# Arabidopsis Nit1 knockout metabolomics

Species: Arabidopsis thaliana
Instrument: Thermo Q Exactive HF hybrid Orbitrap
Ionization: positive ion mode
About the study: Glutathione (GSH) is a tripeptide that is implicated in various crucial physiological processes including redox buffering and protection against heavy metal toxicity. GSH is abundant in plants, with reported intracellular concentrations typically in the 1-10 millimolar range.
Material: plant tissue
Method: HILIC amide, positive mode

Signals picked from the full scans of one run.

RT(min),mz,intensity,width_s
7.43,244.0795,1.2e6,10
7.43,194.1179,9.3e5,14
7.43,350.0866,7.1e5,3
7.43,116.0708,6.8e5,7
7.43,74.0602,1.0e6,25
7.43,319.1405,7.3e5,2
7.45,162.0762,4.6e6,3
7.45,196.0234,1.2e6,10
7.46,249.0374,9.3e5,10
7.47,89.0711,3.0e6,2
7.47,233.0635,1.6e6,7
7.47,72.0445,7.5e5,2
7.49,319.1004,4.1e6,3
7.50,323.0742,1.2e6,4
7.50,233.0248,1.1e6,7
7.50,139.0391,5.7e5,4
7.51,277.1221,1.1e6,3
7.51,339.0480,7.7e5,3
7.51,147.0896,5.5e5,3
7.52,240.1267,3.7e6,3
7.52,469.0985,3.2e6,3
7.52,115.0867,1.5e6,1
7.52,474.0538,1.4e6,3
7.52,490.0278,1.3e6,2
7.52,512.0097,1.2e6,3
7.52,394.0970,1.0e6,3
7.52,497.1297,1.0e6,3
7.52,142.0687,8.8e5,2
7.52,496.0357,7.3e5,5
7.52,346.1500,6.2e5,3
7.52,410.0707,6.1e5,2
7.52,188.1283,5.8e5,5
7.53,88.0758,4.9e6,5
7.53,452.0718,2.6e6,3
7.53,98.0602,1.3e6,1
7.53,116.0707,6.8e5,3
7.53,160.1082,1.1e6,2
7.53,259.1478,8.4e5,38
7.54,98.0602,2.5e6,2
7.54,399.0693,1.2e6,2
7.55,383.0953,1.6e6,2
7.55,182.0814,8.1e5,3
7.56,74.0965,4.4e6,3
7.56,291.1054,2.9e6,2
7.56,70.0653,1.6e6,1
7.56,236.1318,1.1e6,3
7.56,130.0864,1.6e6,2
7.56,258.1139,6.1e5,2
7.56,130.0322,5.7e5,2
7.57,497.9940,1.4e6,7
7.58,72.0809,3.3e6,2
7.58,116.0657,6.9e5,2
7.59,64.0160,4.3e6,2
7.59,119.0897,1.1e6,8
7.60,160.0346,5.0e6,2
7.60,362.0707,4.3e6,2
7.60,226.9517,4.3e6,2
7.60,461.0411,3.3e6,4
7.60,550.0076,3.0e6,3
7.60,462.0328,2.6e6,5
7.60,162.0503,2.3e6,3
7.60,158.9642,1.7e6,3
7.60,381.0846,1.7e6,4
7.60,348.0549,1.2e6,2
7.60,218.0283,1.1e6,4
7.60,184.0405,1.1e6,2
7.60,242.9855,1.1e6,3
7.60,617.9949,8.1e5,2
7.60,200.0179,6.7e5,3
7.60,187.1134,3.7e6,3
7.60,221.0035,3.3e6,3
7.60,236.0718,2.0e6,5
7.60,177.1562,1.9e6,3
7.61,162.0584,5.0e6,6
7.61,446.0224,1.6e6,4
7.61,106.0500,5.3e5,8
7.62,344.0837,3.3e6,6
7.62,276.0031,2.8e6,6
7.62,182.0305,2.4e6,6
7.62,468.0044,2.4e6,5
7.62,168.0455,2.2e6,5
7.62,342.1763,1.9e6,6
7.62,130.0323,1.5e6,5
7.62,114.0374,1.3e6,6
7.62,128.0529,1.1e6,6
7.62,366.0654,1.1e6,5
7.62,441.0679,1.0e6,6
7.62,382.0763,1.0e6,4
7.62,696.1779,9.8e5,6
7.62,424.0407,8.5e5,6
7.62,205.0685,6.6e5,3
7.62,138.0527,2.8e6,2
7.62,154.1678,1.9e6,5
7.62,182.0787,8.5e5,2
7.62,156.1714,5.4e5,4
7.63,217.0507,1.4e6,4
7.64,213.0372,4.8e6,4
7.64,240.0504,1.9e6,6
7.64,77.0388,5.5e5,4
7.64,160.0969,3.5e6,4
7.64,162.0406,2.2e6,6
7.64,257.0633,1.6e6,3
7.64,86.0601,1.4e6,4
7.64,87.0442,1.3e6,3
7.64,364.0863,1.2e6,3
7.64,162.1126,1.1e6,4
7.64,210.0376,7.0e5,2
7.64,242.1582,5.7e5,4
7.64,243.0478,5.3e5,2
7.65,74.0965,4.5e6,6
7.65,347.1316,3.4e6,4
7.65,81.0216,2.1e6,6
7.65,215.1393,2.1e6,7
7.65,240.0844,1.5e6,4
7.65,212.0532,1.4e6,3
7.65,308.1222,1.3e6,3
7.65,81.0231,1.3e6,6
7.65,218.1025,1.3e6,5
7.65,129.0370,1.1e6,7
7.65,87.0264,9.0e5,6
7.65,298.1152,6.5e5,2
7.66,316.1606,1.5e6,3
7.66,342.1043,1.1e6,2
7.66,483.1139,5.9e5,5
7.66,229.0321,1.3e6,2
7.66,198.0974,1.2e6,5
7.66,102.0551,1.0e6,7
7.67,227.1392,2.5e6,5
7.67,263.0741,1.3e6,5
7.67,337.0900,1.2e6,3
7.67,154.1557,9.2e5,3
7.67,175.1405,9.1e5,3
7.67,100.1122,8.7e5,10
7.67,66.1158,6.9e5,3
7.67,466.0465,6.3e5,3
7.67,139.0979,5.7e5,5
7.68,259.1478,6.9e5,5
7.68,111.0918,6.7e5,48
7.68,187.0368,6.6e5,3
7.69,118.0864,4.3e6,4
7.69,113.1074,9.8e5,12
7.69,255.1077,7.0e5,3
7.69,256.0819,3.1e6,4
7.69,300.1656,3.0e6,3
7.69,163.1330,2.2e6,71
7.69,118.0652,1.7e6,13
7.69,260.1151,1.4e6,2
7.69,272.1342,1.0e6,4
7.70,228.1081,1.7e6,4
7.70,247.1003,1.3e6,2
7.70,102.1279,1.1e6,5
7.70,143.0817,9.1e5,3
7.70,427.1638,6.4e5,2
7.70,302.1351,5.5e5,5
7.71,175.1080,2.8e6,2
7.71,191.1215,1.6e6,17
7.71,84.0445,1.0e6,21
7.71,124.0395,7.9e5,4
7.71,130.1592,5.4e5,48
7.72,131.1293,2.2e6,7
7.72,160.0792,2.2e6,37
7.72,98.0602,1.3e6,2
7.72,101.0421,6.6e5,31
7.72,279.0480,5.7e5,3
7.72,325.1398,2.5e6,2
7.72,647.1584,1.7e6,3
7.72,474.0329,1.6e6,2
7.72,458.0589,1.3e6,2
7.72,356.1200,1.1e6,2
7.72,187.0791,5.9e5,6
7.73,163.0901,9.9e5,22
7.73,341.0849,6.8e5,2
7.73,524.1383,6.2e5,3
7.73,213.1238,6.2e5,7
7.73,178.0500,5.4e5,2
7.73,540.1122,5.4e5,3
7.74,333.1160,1.1e6,5
7.75,203.0529,2.7e6,3
7.75,219.0268,1.6e6,2
7.76,98.0602,2.1e6,8
7.76,205.1186,1.2e6,2
7.76,175.1192,5.4e5,7
7.76,461.0013,7.6e5,2
7.76,445.0272,7.4e5,2
7.76,148.0249,6.3e5,3
7.76,467.1602,5.6e5,2
7.77,84.0445,1.2e6,3
7.77,240.1710,7.5e5,2
7.78,400.1468,7.1e5,3
7.80,122.0813,4.6e6,2
7.80,229.0322,1.3e6,4
7.80,231.1706,1.2e6,3
7.80,245.0061,8.2e5,3
7.80,334.1877,6.1e5,3
7.80,132.0656,5.9e5,3
7.80,116.0708,3.1e6,2
7.80,233.1862,7.0e5,15
7.80,113.1074,6.9e5,30
7.80,244.1295,5.9e5,4
7.81,321.1160,1.9e6,2
7.81,220.1182,1.3e6,2
7.81,187.1079,1.1e6,2
7.81,337.0899,1.0e6,3
7.82,118.0653,1.8e6,8
7.83,382.1725,1.5e6,2
7.83,292.0795,8.3e5,2
7.83,308.0535,6.0e5,2
7.83,92.0370,6.0e5,13
7.83,125.0711,5.6e5,14
7.83,323.1639,1.3e6,2
7.83,67.5228,1.1e6,3
7.83,235.1114,9.2e5,3
7.83,102.0551,8.5e5,11
7.83,67.5240,6.6e5,3
7.84,116.0708,2.7e6,7
7.84,437.1494,2.1e6,3
7.84,261.1084,1.3e6,3
7.84,84.0445,1.1e6,5
7.84,459.1312,7.0e5,3
7.84,87.0918,6.5e5,36
7.87,222.1161,4.2e6,2
7.87,118.0864,3.4e6,6
7.87,169.0973,2.6e6,6
7.87,314.1826,1.8e6,3
7.87,260.0720,6.5e5,3
7.87,214.1013,6.8e5,8
7.87,377.0960,6.7e5,3
7.88,464.2873,2.8e6,2
7.88,484.1430,1.2e6,3
7.88,355.1140,1.0e6,2
7.88,300.1082,9.0e5,3
7.88,138.0551,7.2e5,3
7.88,500.1170,7.0e5,3
7.89,292.2022,1.5e6,6
7.89,244.1659,1.3e6,2
7.89,431.1852,5.5e5,4
7.90,200.1032,5.9e5,3
7.90,247.1291,5.5e5,3
7.90,220.1182,1.8e6,3
7.90,118.0653,1.8e6,6
7.90,90.0551,6.8e5,14
7.91,248.1131,4.4e6,2
7.91,230.1026,1.7e6,2
7.91,204.0869,8.2e5,3
7.92,180.0690,9.6e5,3
7.92,321.1159,5.7e5,2
7.93,161.0922,4.2e6,4
7.93,234.1088,1.2e6,2
7.94,157.0777,5.5e5,2
7.95,269.1841,3.8e6,2
7.95,110.0271,6.3e5,3
7.96,189.1235,4.0e6,3
7.96,74.0965,3.2e6,3
7.96,136.0928,2.2e6,3
7.96,323.1241,1.7e6,3
7.96,258.1452,1.1e6,2
7.97,252.1444,4.8e6,2
7.97,206.0848,8.4e5,2
7.97,648.1422,3.3e6,5
7.97,116.0707,2.4e6,2
7.97,144.0656,2.4e6,2
7.97,86.0602,1.7e6,3
7.97,235.1113,1.0e6,3
7.97,286.1764,1.0e6,2
7.97,365.1822,8.4e5,2
7.97,303.1377,8.0e5,3
7.97,233.1127,7.6e5,6
7.97,184.0736,7.0e5,4
7.97,278.1239,6.2e5,3
7.98,332.1456,3.3e6,3
7.98,249.0374,3.3e6,4
7.98,300.1292,1.8e6,3
7.98,129.1023,1.3e6,14
7.98,188.1282,8.2e5,7
7.98,351.1266,6.3e5,2
7.98,245.1134,6.1e5,3
7.99,304.1772,2.6e6,3
7.99,185.1763,1.0e6,2
7.99,265.0679,8.8e5,4
7.99,158.1653,7.3e5,3
7.99,337.1399,6.5e5,3
7.99,214.0804,5.7e5,8
8.00,198.0876,1.1e6,3
8.00,170.1177,8.6e5,44
8.01,116.0708,2.2e6,6
8.02,102.0551,9.2e5,10
8.02,256.0819,8.2e5,2
8.02,92.0370,5.5e5,2
8.03,118.0864,3.2e6,4
8.03,275.1241,2.3e6,3
8.03,129.1023,1.9e6,11
8.03,98.0602,9.0e5,33
8.04,374.1660,1.8e6,2
8.04,118.0653,1.8e6,11
8.04,266.1601,1.6e6,5
8.04,84.0445,1.2e6,10
8.04,199.0481,5.4e5,4
8.05,74.0965,3.8e6,5
8.05,302.1449,3.3e6,3
8.05,330.1762,1.7e6,3
8.05,148.0969,1.6e6,3
8.05,265.1219,1.2e6,3
8.05,123.0653,1.0e6,3
8.05,285.1183,9.2e5,2
8.06,118.0864,3.1e6,5
8.06,408.0997,2.8e6,3
8.06,429.0291,2.6e6,3
8.06,132.0656,2.0e6,4
8.06,205.1185,1.7e6,3
8.06,183.0743,1.3e6,4
8.06,102.1279,1.1e6,17
8.06,391.0732,7.2e5,2
8.06,312.1306,6.7e5,2
8.07,212.0226,8.9e5,3
8.07,351.1266,7.4e5,3
8.07,258.1186,2.0e6,3
8.07,223.0815,6.8e5,3
8.08,192.0691,3.7e6,3
8.08,191.1028,3.3e6,2
8.08,395.1929,1.2e6,3
8.09,120.0656,1.2e6,6
8.09,233.1862,5.8e5,6
8.10,134.0973,1.1e6,1
8.10,879.8801,1.1e6,4
8.10,880.0808,8.4e5,4
8.10,83.0605,7.3e5,3
8.11,134.0974,1.7e6,2
8.11,429.1332,6.5e5,3
8.12,159.0766,3.9e6,3
8.12,189.1236,3.4e6,3
8.12,233.0923,3.3e6,5
8.12,404.1768,1.4e6,3
8.12,879.6796,8.7e5,4
8.12,112.0871,7.9e5,4
8.12,880.2811,5.6e5,3
8.13,197.0899,3.9e6,2
8.13,118.0865,3.5e6,3
8.13,74.0965,3.0e6,2
8.13,213.0640,2.7e6,3
8.13,217.1186,2.4e6,2
8.13,84.0445,2.2e6,12
8.13,287.0701,1.4e6,2
8.13,70.0653,9.0e5,2
8.13,200.1761,8.6e5,2
8.13,112.0758,8.3e5,3
8.13,185.1763,8.1e5,2
8.13,268.0818,5.8e5,6
8.13,249.0374,3.8e6,5
8.13,142.0476,1.4e6,3
8.13,121.0626,1.1e6,3
8.13,330.1398,1.1e6,4
8.13,156.1133,8.4e5,33
8.13,265.1221,7.3e5,3
8.13,258.1106,5.9e5,6
8.14,232.0583,9.8e5,2
8.14,329.1349,7.9e5,2
8.14,164.0919,7.3e5,4
8.15,248.0322,2.4e6,3
8.15,187.1080,1.9e6,3
8.15,210.0963,1.3e6,3
8.15,230.0824,1.2e6,3
8.15,162.0949,1.2e6,3
8.15,280.0852,1.0e6,3
8.15,306.0488,6.5e5,2
8.16,74.0965,3.2e6,3
8.16,147.0765,2.3e6,7
8.16,286.0925,2.2e6,6
8.16,90.0551,2.0e6,5
8.16,221.0958,1.7e6,3
8.16,175.1191,1.2e6,16
8.16,219.0979,1.1e6,5
8.16,246.0563,9.3e5,3
8.16,227.1006,9.1e5,2
8.16,564.1988,8.8e5,3
8.16,177.0872,8.4e5,3
8.16,335.0953,8.0e5,6
8.16,234.0669,7.9e5,6
8.16,243.0744,7.2e5,3
8.16,302.0673,6.0e5,3
8.16,351.0692,5.7e5,6
8.16,203.1141,3.0e6,2
8.16,293.0846,1.2e6,3
8.16,229.0322,6.5e5,3
8.17,214.0776,8.2e5,13
8.18,184.0721,3.5e6,3
8.18,244.0947,1.7e6,3
8.19,365.1060,1.4e6,5
8.19,193.0821,6.1e5,7
8.19,305.0273,6.0e5,3
8.20,131.1293,1.7e6,5
8.20,381.0798,7.0e5,4
8.20,247.1291,6.9e5,2
8.21,74.0965,3.2e6,4
8.21,118.0864,3.0e6,5
8.21,233.1132,1.7e6,5
8.21,102.1279,1.2e6,98
8.21,165.0872,6.7e5,7
8.21,233.1862,5.8e5,6
8.22,161.0922,9.3e5,3
8.22,502.2627,5.8e5,3
